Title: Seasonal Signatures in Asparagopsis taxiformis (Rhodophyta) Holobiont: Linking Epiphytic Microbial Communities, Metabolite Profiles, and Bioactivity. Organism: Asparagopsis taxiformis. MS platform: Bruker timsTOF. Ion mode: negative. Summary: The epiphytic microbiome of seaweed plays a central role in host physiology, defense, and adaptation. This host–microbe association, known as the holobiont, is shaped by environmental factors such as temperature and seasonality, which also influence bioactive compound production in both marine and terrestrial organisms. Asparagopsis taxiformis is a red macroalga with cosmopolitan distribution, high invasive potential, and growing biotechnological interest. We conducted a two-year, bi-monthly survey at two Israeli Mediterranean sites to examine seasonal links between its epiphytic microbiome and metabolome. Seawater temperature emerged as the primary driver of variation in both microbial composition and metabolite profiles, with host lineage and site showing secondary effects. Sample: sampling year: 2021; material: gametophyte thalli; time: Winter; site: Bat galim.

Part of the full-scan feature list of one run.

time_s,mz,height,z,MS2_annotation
603,463.3432,4.8e3,-,
604,309.2805,2.0e4,1,
606,479.3745,2.3e4,1,C29H51O5-
608,381.3737,5.3e3,1,
611,507.4054,1.2e4,-,
611,503.3737,8.5e3,1,
611,493.3895,6.0e3,-,
611,489.3577,5.5e3,1,
613,345.2810,3.3e3,-,
615,601.4239,6.5e3,1,
615,611.4526,5.1e3,1,
615,720.2944,5.1e3,-,
615,500.3956,4.9e3,-,
617,310.2755,3.0e4,-,
617,451.2934,1.1e4,1,
617,405.2864,6.2e3,1,
619,311.2958,2.7e4,-,
619,391.3111,9.5e3,-,
619,392.3159,7.0e3,-,
621,375.2938,9.2e4,1,
621,270.2078,3.6e3,-,
621,697.4065,3.5e3,-,
622,367.3581,4.4e4,1,
622,459.3267,1.7e4,1,
622,529.2850,1.2e4,-,
622,539.3158,8.4e3,1,
622,527.2867,8.4e3,-,
622,537.3160,7.4e3,-,
622,551.3326,5.9e3,-,
622,553.3290,5.2e3,-,
622,491.3103,4.1e3,-,
622,493.3089,3.3e3,-,
624,389.3094,1.5e5,1,
624,124.9244,1.1e4,-,
624,126.9223,9.1e3,-,
624,549.1542,8.3e3,-,
624,559.1829,8.1e3,-,
624,551.1516,6.4e3,-,
624,513.1774,5.9e3,-,
624,557.1848,4.5e3,-,
